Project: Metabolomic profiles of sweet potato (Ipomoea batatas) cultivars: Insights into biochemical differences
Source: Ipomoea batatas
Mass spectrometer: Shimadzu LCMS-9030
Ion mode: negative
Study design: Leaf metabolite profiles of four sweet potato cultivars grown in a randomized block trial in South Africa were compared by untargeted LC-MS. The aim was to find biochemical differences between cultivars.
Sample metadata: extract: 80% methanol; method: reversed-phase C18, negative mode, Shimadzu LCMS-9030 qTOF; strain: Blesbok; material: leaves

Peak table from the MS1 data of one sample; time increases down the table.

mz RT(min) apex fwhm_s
455.2274 4.41 1.4e3 8
687.2317 4.41 1.1e3 6
541.2666 4.42 1.6e3 4
396.1420 4.42 2.8e3 5
397.1385 4.42 1.5e3 6
713.2831 4.42 1.3e3 10
370.1707 4.42 1.1e3 9
671.2368 4.42 9.8e2 6
337.1332 4.42 2.9e3 5
383.1178 4.42 2.3e3 5
451.2108 4.42 1.8e3 6
446.2484 4.42 1.7e3 15
515.2377 4.43 1.4e3 2
632.2121 4.43 1.2e3 7
453.2117 4.43 2.3e3 4
467.1392 4.43 2.7e3 6
550.2393 4.43 2.5e3 5
745.3124 4.43 9.2e2 4
756.2516 4.43 8.2e2 2
677.2865 4.43 8.1e2 3
757.2746 4.44 2.5e3 5
511.2377 4.44 1.4e3 3
495.2604 4.44 1.2e3 5
407.1387 4.45 1.5e3 5
515.2502 4.45 1.5e3 2
605.3173 4.45 1.3e3 2
425.1275 4.45 1.2e3 4
789.3007 4.45 1.7e3 7
649.2796 4.45 1.5e3 7
752.2846 4.45 1.4e3 6
469.1181 4.45 1.1e3 6
633.2159 4.45 8.8e2 7
737.2687 4.45 8.2e2 3
574.3246 4.45 8.1e2 5
730.2824 4.45 2.5e3 5
293.1065 4.45 2.4e3 5
673.2545 4.45 1.0e3 7
889.4339 4.45 8.7e2 5
583.2194 4.46 1.4e3 8
417.1739 4.46 9.9e2 3
521.2320 4.46 9.6e2 3
817.3514 4.46 8.6e2 2
437.1533 4.46 2.3e3 6
401.1822 4.46 1.6e3 6
401.0882 4.46 1.3e3 4
706.2518 4.46 9.0e2 5
751.2403 4.46 8.6e2 2
441.2505 4.47 1.3e3 7
538.1992 4.47 9.0e2 2
433.2082 4.47 3.0e3 6
751.2798 4.47 2.4e3 8
643.2783 4.47 2.0e3 6
553.2281 4.47 1.7e3 16
909.4123 4.47 1.4e3 5
497.1808 4.47 1.3e3 7
537.1995 4.47 2.2e3 6
467.2199 4.47 1.2e3 5
677.2808 4.47 1.1e3 6
494.2156 4.47 9.8e2 7
351.1576 4.47 9.6e2 7
871.4560 4.47 8.8e2 10
887.4258 4.48 3.1e3 6
483.1633 4.48 1.2e3 7
477.2220 4.48 9.5e2 2
524.2207 4.48 9.0e2 5
523.2782 4.48 8.7e2 4
479.1963 4.48 3.3e3 15
657.2591 4.48 8.5e2 6
493.2108 4.48 2.7e3 4
804.3763 4.48 2.6e3 6
875.3992 4.48 1.4e3 5
459.1404 4.48 1.2e3 7
707.2688 4.48 9.0e2 4
888.4307 4.49 1.6e3 6
357.0619 4.49 1.6e3 5
826.3593 4.49 1.3e3 6
225.1496 4.49 1.0e3 3
581.2250 4.49 2.2e3 7
537.2342 4.49 2.0e3 6
645.2205 4.49 8.2e2 3
464.1779 4.49 1.0e3 6
910.4175 4.49 8.6e2 3
477.2298 4.49 8.1e2 3
939.2916 4.49 8.1e2 5
671.2725 4.50 1.8e3 5
515.2617 4.50 1.6e3 4
804.3198 4.50 1.2e3 5
470.1733 4.50 1.2e3 6
357.1925 4.50 2.4e3 6
825.3547 4.50 3.0e3 6
383.1387 4.50 1.6e3 5
487.3765 4.50 1.0e3 5
931.4415 4.50 9.5e2 5
825.3007 4.50 8.6e2 7
805.3791 4.51 9.8e2 6
506.1582 4.51 9.6e2 5
425.1803 4.52 2.6e3 8
491.2867 4.52 1.2e3 6
537.1580 4.52 1.2e3 8
546.2327 4.52 1.1e3 6
453.2170 4.52 1.0e3 1
499.1593 4.52 3.0e3 8
803.3164 4.52 1.8e3 6
749.3451 4.52 1.2e3 9
593.2254 4.52 1.1e3 6
509.2388 4.52 1.1e3 6
385.0931 4.53 1.8e3 5
665.3195 4.53 1.5e3 4
600.2976 4.53 1.3e3 5
567.2601 4.53 8.2e2 2
449.2763 4.53 1.8e3 5
643.2405 4.53 9.2e2 4
227.1289 4.54 3.0e3 5
623.2359 4.54 8.8e2 3
448.2345 4.54 2.8e3 5
697.2516 4.54 1.1e3 11
436.1748 4.54 1.1e3 6
443.2296 4.55 2.6e3 12
565.2600 4.55 1.9e3 4
395.2055 4.55 1.8e3 6
363.1937 4.55 1.5e3 7
317.1051 4.55 1.4e3 6
297.1204 4.55 9.9e2 6
675.2666 4.55 8.8e2 3
209.0949 4.55 1.7e3 5
193.0871 4.55 1.4e3 4
517.2121 4.55 1.0e3 1
515.2846 4.56 1.1e3 11
521.2333 4.56 1.2e3 5
757.3877 4.57 2.6e3 5
701.2828 4.57 1.4e3 6
605.2903 4.58 1.4e3 12
241.0492 4.58 1.3e3 6
562.2030 4.58 1.1e3 6
515.2334 4.58 1.1e3 5
463.1979 4.58 9.2e2 6
315.1276 4.59 1.3e3 6
661.2511 4.59 1.7e3 6
591.3021 4.59 1.1e3 6
549.1988 4.59 1.0e3 6
742.2443 4.59 1.9e3 8
491.1933 4.60 1.8e3 5
758.3914 4.60 1.1e3 4
561.1987 4.60 2.3e3 6
671.4013 4.60 8.8e2 5
416.2075 4.60 2.3e3 5
707.3494 4.60 1.4e3 9
754.3604 4.60 8.4e2 7
598.2815 4.61 2.6e3 5
641.2678 4.61 8.2e2 2
705.2423 4.61 9.3e2 5
475.1988 4.61 1.1e3 4
319.1223 4.61 1.0e3 8
669.3871 4.61 9.7e2 5
631.3351 4.61 9.1e2 9
751.3422 4.62 1.2e3 10
242.1759 4.62 8.6e2 5
657.2591 4.62 8.3e2 5
753.3568 4.62 1.8e3 9
669.2552 4.62 1.7e3 7
481.2344 4.62 1.4e3 4
727.2646 4.62 9.4e2 5
677.2482 4.63 1.9e3 6
533.2038 4.63 1.6e3 5
889.4274 4.63 1.3e3 8
481.2115 4.63 1.2e3 8
481.2190 4.64 1.8e3 1
637.2424 4.64 1.5e3 6
451.2091 4.64 1.3e3 4
597.2430 4.64 9.2e2 4
349.1251 4.64 1.3e3 4
537.2831 4.64 1.2e3 4
195.1389 4.64 1.5e3 3
581.2772 4.64 1.2e3 6
770.2597 4.64 1.1e3 3
659.2335 4.64 1.0e3 5
354.0867 4.64 9.1e2 2
643.2794 4.64 8.6e2 8
483.2025 4.65 1.0e3 5
710.2372 4.65 9.0e2 3
604.2857 4.65 3.2e3 9
720.2646 4.65 1.3e3 4
719.2592 4.65 1.3e3 4
888.4158 4.65 1.1e3 4
712.2393 4.65 9.0e2 1
743.3255 4.66 1.2e3 8
642.2788 4.66 8.6e2 4
592.2495 4.66 2.1e3 6
183.1389 4.66 1.1e3 6
659.2744 4.66 9.8e2 12
875.4157 4.67 1.0e3 7
589.2867 4.67 8.4e2 4
657.2182 4.67 1.2e3 6
715.3678 4.67 1.2e3 6
519.1461 4.67 8.8e2 1
711.3461 4.68 1.3e3 4
428.1755 4.68 1.7e3 6
576.2721 4.68 1.3e3 6
519.3636 4.69 2.7e3 4
563.9265 4.69 1.1e3 1
